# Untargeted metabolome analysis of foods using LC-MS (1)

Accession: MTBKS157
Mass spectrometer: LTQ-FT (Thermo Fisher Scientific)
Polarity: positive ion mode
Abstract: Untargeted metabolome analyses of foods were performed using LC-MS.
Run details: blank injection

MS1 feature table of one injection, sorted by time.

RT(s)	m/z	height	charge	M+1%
2052	249.206	2.7e3	-	-
2054	613.761	4.5e3	-	-
2056	789.127	3.5e3	-	-
2056	394.572	2.7e3	-	-
2060	613.782	4.8e3	-	-
2060	789.141	3.7e3	-	-
2062	552.407	3.1e3	-	-
2067	613.797	4.6e3	-	-
2067	392.287	3.7e3	-	-
2071	690.513	4.7e3	-	-
2071	789.154	3.7e3	-	-
2073	424.938	2.7e3	-	-
2077	424.925	2.9e3	-	-
2078	690.495	5.3e3	-	-
2082	613.769	5.1e3	-	-
2082	690.487	5.0e3	-	-
2082	552.395	3.3e3	-	-
2082	394.572	2.8e3	-	-
2082	424.920	2.8e3	-	-
2086	613.790	5.1e3	-	-
2086	552.413	3.4e3	-	-
2091	552.383	3.0e3	-	-
2097	249.206	2.8e3	-	-
2101	1380.939	2.8e3	-	-
2104	690.502	5.5e3	-	-
2108	613.815	3.2e3	-	-
2110	690.513	4.6e3	-	-
2112	613.786	5.4e3	-	-
2114	552.410	3.7e3	-	-
2114	394.582	2.6e3	-	-
2114	424.933	2.6e3	-	-
2116	613.794	4.7e3	-	-
2116	789.153	3.8e3	-	-
2116	552.416	3.0e3	-	-
2118	613.778	4.1e3	-	-
2120	392.287	3.5e3	-	-
2120	424.945	2.8e3	-	-
2122	613.803	4.7e3	-	-
2122	690.526	4.5e3	-	-
2131	394.576	3.0e3	-	-
2135	690.478	4.9e3	-	-
2135	613.761	4.8e3	-	-
2139	690.498	5.0e3	-	-
2139	613.777	5.0e3	-	-
2139	789.135	3.9e3	-	-
2145	552.416	3.0e3	-	-
2147	789.150	3.6e3	-	-
2147	1380.969	2.7e3	-	-
2155	690.489	5.2e3	-	-
2155	789.129	3.9e3	-	-
2155	1380.931	3.0e3	-	-
2155	424.924	2.7e3	-	-
2160	436.341	4.0e3	-	-
2160	249.206	2.8e3	-	-
2162	789.147	3.0e3	-	-
2164	613.815	4.8e3	-	-
2164	552.431	2.9e3	-	-
2174	424.932	2.7e3	-	-
2180	690.524	4.8e3	-	-
2184	613.795	5.0e3	-	-
2190	392.287	3.7e3	-	-
2194	613.802	4.4e3	-	-
2198	613.770	4.2e3	-	-
2198	552.396	2.8e3	-	-
2207	690.500	5.4e3	-	-
2207	613.781	5.1e3	-	-
2207	789.141	4.0e3	-	-
2207	552.405	3.6e3	-	-
2207	424.933	2.8e3	-	-
2207	394.580	2.8e3	-	-
2211	424.935	2.9e3	-	-
2215	242.035	2.9e3	-	-
2215	424.957	2.7e3	-	-
2217	613.797	5.5e3	-	-
2217	392.287	3.3e3	-	-
2221	613.819	5.2e3	-	-
2221	690.540	5.0e3	-	-
2221	789.189	3.7e3	-	-
2223	613.809	3.2e3	-	-
2225	789.171	3.7e3	-	-
2225	394.591	2.8e3	-	-
2227	552.420	3.7e3	-	-
2227	424.940	3.1e3	-	-
2230	690.516	5.6e3	-	-
2230	789.157	4.3e3	-	-
2230	394.587	3.0e3	-	-
2236	613.816	3.6e3	-	-
2238	249.206	2.9e3	-	-
2242	613.779	2.7e3	-	-
2252	394.595	2.9e3	-	-
2252	552.438	2.6e3	-	-
2254	690.558	4.6e3	-	-
2254	613.836	4.2e3	-	-
2257	690.530	5.6e3	-	-
2257	613.816	5.4e3	-	-
2257	789.177	4.0e3	-	-
2257	424.953	2.8e3	-	-
2257	394.598	2.6e3	-	-
2259	552.429	3.6e3	-	-
2259	436.341	3.5e3	1	33
2261	613.806	5.6e3	-	-
2269	613.787	3.9e3	-	-
2269	789.149	3.7e3	-	-
2269	392.287	3.3e3	-	-
2274	613.777	4.0e3	-	-
2274	552.402	2.9e3	-	-
2276	552.430	3.7e3	-	-
2276	394.594	3.1e3	-	-
2276	424.947	3.1e3	-	-
2278	690.496	4.4e3	-	-
2278	789.134	3.1e3	-	-
2285	690.506	4.4e3	-	-
2287	394.586	3.0e3	-	-
2289	424.942	2.7e3	-	-
2297	552.423	3.1e3	-	-
2304	613.791	4.4e3	-	-
2306	392.287	3.7e3	-	-
2306	690.497	3.0e3	-	-
2306	249.206	2.8e3	-	-
2306	552.414	2.8e3	-	-
2308	690.513	4.2e3	-	-
2314	436.341	2.8e3	-	-
2317	613.811	5.4e3	-	-
2317	690.534	5.3e3	-	-
2317	552.431	3.6e3	-	-
2317	1381.015	2.8e3	-	-
2317	424.949	2.8e3	-	-
2319	789.179	3.8e3	-	-
2323	394.595	2.9e3	-	-
2325	690.522	5.9e3	-	-
2325	613.799	5.8e3	-	-
2325	789.163	4.2e3	-	-
2325	552.419	4.0e3	-	-
2325	1380.987	3.3e3	-	-
2325	394.592	2.9e3	-	-
2334	552.436	2.7e3	-	-
2340	325.210	2.8e3	-	-
2342	249.206	2.7e3	-	-
2344	552.407	3.5e3	-	-
2344	690.497	2.9e3	-	-
2344	394.579	2.6e3	-	-
2346	690.510	5.2e3	-	-
2346	789.149	3.6e3	-	-
2346	424.934	3.0e3	-	-
2348	394.584	3.1e3	-	-
2353	249.206	2.7e3	-	-
2355	552.419	3.6e3	-	-
2355	394.588	2.7e3	-	-
2359	424.939	2.7e3	-	-
2362	789.182	3.4e3	-	-
2376	394.596	2.7e3	-	-
2379	613.806	5.0e3	-	-
2379	1381.007	3.1e3	-	-
2383	789.159	2.7e3	-	-
2387	789.174	3.8e3	-	-
2387	552.423	3.2e3	-	-
2393	424.950	2.6e3	-	-
2401	690.546	5.3e3	-	-
2401	613.821	4.5e3	-	-
2401	476.306	3.9e3	-	-
2405	613.812	5.1e3	-	-
2405	552.433	3.4e3	-	-
2407	1381.027	3.0e3	-	-
2409	690.539	5.4e3	-	-
2409	789.187	3.9e3	-	-
2409	424.954	2.7e3	-	-
2413	613.842	3.2e3	-	-
2413	436.342	2.9e3	-	-
2413	249.206	2.6e3	-	-
2415	690.554	5.0e3	-	-
2415	552.446	3.3e3	-	-
2417	552.439	3.8e3	-	-
2419	424.964	2.8e3	-	-
2421	613.828	5.0e3	-	-
2421	789.203	3.8e3	-	-
2427	249.206	3.2e3	-	-
2429	394.597	2.9e3	-	-
2431	690.526	5.4e3	-	-
2431	789.169	4.3e3	-	-
2433	1381.001	3.2e3	-	-
2439	394.590	2.7e3	-	-
2441	613.800	5.4e3	-	-
2441	552.422	3.8e3	-	-
2441	424.943	3.1e3	-	-
2445	613.790	4.7e3	-	-
2455	789.199	3.3e3	-	-
2459	520.332	5.2e3	1	29
2459	394.579	3.3e3	-	-
2461	690.512	5.4e3	-	-
2461	613.791	5.4e3	-	-
2461	789.152	3.8e3	-	-
2461	552.413	3.6e3	-	-
2461	424.934	3.0e3	-	-
2464	266.232	3.0e3	-	-
2470	690.493	4.3e3	-	-
2470	613.774	4.2e3	-	-
2470	789.133	3.3e3	-	-
2470	552.398	3.0e3	-	-
2474	690.541	5.5e3	-	-
2476	424.953	2.9e3	-	-
